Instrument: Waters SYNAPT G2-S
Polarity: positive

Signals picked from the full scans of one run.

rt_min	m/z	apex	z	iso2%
12.82	371.100	9.5e4	1	22
12.82	149.045	7.0e4	1	8
12.82	266.999	6.0e4	-	-
12.82	133.014	5.4e4	-	-
12.82	248.058	2.8e4	1	-
12.82	209.012	2.4e4	-	-
12.82	519.047	1.9e4	1	70
12.82	151.024	1.8e4	-	-
12.82	225.043	1.7e4	-	-
12.82	469.137	1.6e4	-	-
12.82	265.019	1.5e4	-	-
12.82	324.986	1.5e4	-	-
12.82	267.999	1.5e4	-	-
12.82	308.024	1.2e4	-	-
12.82	192.980	1.1e4	-	-
12.82	191.001	1.1e4	-	-
12.82	482.322	1.1e4	1	-
12.82	359.065	1.1e4	-	-
12.82	177.040	1.0e4	-	-
12.82	268.996	9.7e3	-	-
12.82	163.061	8.8e3	-	-
12.82	299.061	8.3e3	-	-
12.82	470.137	8.3e3	-	-
12.82	251.023	8.1e3	-	-
12.82	268.978	8.0e3	-	-
12.82	147.066	7.4e3	-	-
12.82	345.012	7.3e3	-	-
12.82	297.082	7.1e3	-	-
12.82	415.035	6.9e3	-	-
12.85	524.368	2.5e4	1	-
12.85	466.533	8.8e3	-	-
12.85	517.047	7.9e3	-	-
12.85	546.351	7.1e3	-	-
12.87	689.407	8.4e3	1	-
12.87	556.440	7.7e3	-	-
12.89	675.540	1.5e4	-	-
12.89	512.414	7.9e3	1	-
12.92	704.520	1.6e4	1	-
12.92	385.291	1.3e4	1	-
12.92	612.553	1.0e4	1	-
12.92	363.309	9.2e3	-	-
12.92	297.240	9.1e3	-	-
12.92	429.317	8.8e3	1	-
12.92	407.335	8.2e3	-	-
12.94	582.543	1.5e4	1	-
12.94	341.266	1.5e4	1	-
12.97	441.296	1.0e4	-	-
13.01	661.480	8.9e3	-	-
13.02	806.564	2.7e4	1	-
13.02	499.336	1.5e4	-	-
13.02	587.501	9.9e3	1	11
13.02	679.415	8.6e3	1	-
13.02	695.391	7.0e3	1	-
13.04	784.581	4.0e4	1	13
13.04	645.503	2.0e4	1	14
13.06	637.303	4.5e5	1	7
13.06	659.284	1.5e5	1	7
13.06	675.258	7.4e4	1	15
13.06	581.242	3.9e4	1	-
13.06	719.417	1.4e4	1	15
13.06	682.361	7.6e3	-	-
13.06	680.345	7.2e3	-	-
13.07	697.436	7.8e3	1	-
13.07	675.516	7.7e3	1	-
13.09	565.350	1.1e4	-	-
13.09	355.222	7.6e3	1	-
13.11	466.327	1.2e4	1	-
13.13	715.159	2.5e4	1	-
13.13	731.134	1.5e4	-	-
13.13	710.204	8.3e3	-	-
13.14	610.183	9.9e3	1	-
13.14	693.178	9.1e3	-	-
13.14	356.070	7.9e3	-	-
13.16	494.564	5.6e4	1	6
13.21	311.256	7.4e3	1	-
13.24	640.586	2.7e4	1	10
13.26	701.557	1.6e4	1	-
13.27	610.576	5.3e4	1	10
13.27	427.303	1.7e4	1	-
13.27	535.336	1.3e4	1	18
13.27	468.419	1.2e4	1	-
13.29	744.492	1.6e4	-	-
13.31	706.536	1.0e5	1	11
13.31	413.265	7.3e4	1	4
13.31	782.567	6.5e4	1	-
13.31	636.591	2.0e4	1	17
13.31	429.239	1.4e4	1	16
13.31	666.601	7.9e3	1	14
13.33	256.264	4.9e4	1	-
13.34	393.297	1.8e4	1	-
13.34	508.581	7.2e3	1	-
13.36	519.365	7.7e3	1	-
13.38	728.518	3.1e4	1	-
13.38	820.523	1.1e4	1	-
13.38	745.494	7.7e3	-	-
13.39	804.549	2.0e4	1	-
13.45	832.582	7.5e3	1	-
13.45	511.336	7.2e3	1	-
13.46	251.047	7.2e3	-	-
13.48	313.274	1.5e5	1	2
13.48	282.279	3.9e4	1	-
13.56	522.596	1.1e5	1	7
13.56	295.201	1.5e4	1	-
13.65	575.104	2.6e5	1	40
13.66	355.070	1.1e6	1	20
13.66	559.130	4.7e5	1	34
13.66	281.051	2.1e5	1	16
13.66	371.101	1.7e5	1	22
13.66	207.033	7.4e4	1	11
13.66	266.999	6.4e4	1	17
13.66	429.088	5.5e4	1	33
13.66	503.106	3.8e4	1	32
13.66	223.064	3.8e4	1	14
13.66	341.018	2.9e4	1	20
13.66	415.036	2.3e4	1	24
13.66	445.120	2.1e4	1	28
13.66	359.066	1.6e4	1	-
13.66	308.025	1.5e4	1	16
13.66	248.059	1.0e4	-	-
13.66	519.138	7.6e3	1	-
13.68	668.617	2.1e4	1	12
13.70	353.266	7.4e4	1	4
13.70	808.582	1.9e4	1	-
13.70	830.564	7.3e3	1	-
13.71	313.274	4.9e5	1	2
13.71	638.607	6.9e4	1	11
13.71	754.534	4.3e4	1	25
13.80	732.552	1.5e5	1	14
13.80	664.622	1.1e4	-	-
13.82	730.535	1.2e4	1	-
13.82	659.397	7.9e3	1	-
13.83	321.315	2.7e4	1	-
13.83	303.305	9.7e3	-	-
13.83	637.413	9.2e3	1	-
13.83	536.613	7.1e3	1	-
13.86	338.342	2.5e5	1	3
13.86	279.093	2.0e4	-	-
13.91	665.397	1.4e4	1	-
14.02	593.401	9.1e3	1	-
14.03	955.566	8.7e3	1	-
14.12	748.524	1.2e4	-	-
14.15	760.582	6.4e4	1	13
14.15	429.088	1.5e4	1	24
14.15	383.222	1.5e4	1	-
14.15	364.260	7.9e3	-	-
14.17	550.627	1.3e5	1	8
14.25	758.566	5.5e4	1	-
14.25	705.587	1.2e4	1	-
14.25	744.547	7.0e3	1	-
14.25	340.356	6.8e3	1	-
14.27	798.536	4.4e4	1	17
14.27	780.548	3.4e4	1	-
14.27	762.500	9.0e3	1	-
14.27	740.521	8.9e3	-	-
14.29	796.522	4.3e4	1	-
14.29	786.596	1.6e4	1	20
14.29	327.288	1.3e4	1	-
14.30	747.510	7.2e3	-	-
14.32	691.490	9.2e3	1	20
14.32	766.535	7.7e3	-	-
14.34	768.588	8.2e3	1	23
14.35	768.490	7.9e3	1	-
14.35	411.140	7.6e3	1	-
14.37	746.507	1.1e4	-	-
14.37	823.538	1.1e4	-	-
14.37	495.244	1.0e4	1	-
14.37	822.479	8.4e3	1	-
14.39	806.559	1.9e4	1	-
14.39	381.177	8.2e3	1	-
14.39	800.445	7.9e3	-	-
14.39	599.501	7.0e3	-	-
14.41	770.506	4.9e4	1	23
14.41	724.525	2.1e4	1	-
14.41	784.580	1.9e4	1	-
14.41	824.551	1.7e4	1	-
14.42	455.333	2.4e4	1	-
14.42	471.306	1.8e4	1	14
14.42	762.485	1.2e4	-	-
14.44	822.535	2.1e4	-	-
14.47	613.055	1.7e4	1	-
14.47	441.296	8.4e3	-	-
14.47	848.544	8.1e3	1	-
14.47	807.543	7.0e3	-	-
14.49	741.527	5.1e4	1	-
14.49	703.570	5.1e4	-	-
14.49	725.551	4.7e4	1	-
14.49	727.568	1.4e4	-	-
14.51	284.294	2.6e4	1	-
14.51	184.073	7.5e3	-	-
14.54	124.964	2.0e4	-	-
14.54	100.957	1.9e4	-	-
14.54	363.273	1.8e4	-	-
14.54	126.960	7.2e3	-	-
14.55	182.962	1.3e5	-	-
14.55	184.960	3.9e4	-	-
14.55	183.963	3.4e4	-	-
14.55	139.989	2.9e4	-	-
14.55	110.009	2.1e4	-	-
14.55	223.988	1.7e4	-	-
14.55	478.326	1.2e4	-	-
14.55	141.983	1.1e4	-	-
14.55	369.335	7.4e3	-	-
14.57	198.940	1.3e5	-	-
14.57	1100.485	6.5e4	-	-
14.57	704.573	2.4e4	-	-
14.57	216.912	1.1e4	-	-
14.57	983.846	9.8e3	-	-
14.59	214.917	1.4e5	-	-
14.59	371.262	2.7e4	-	-
14.62	1168.260	2.1e4	-	-
14.66	916.798	2.0e4	-	-
14.71	139.988	7.0e3	-	-
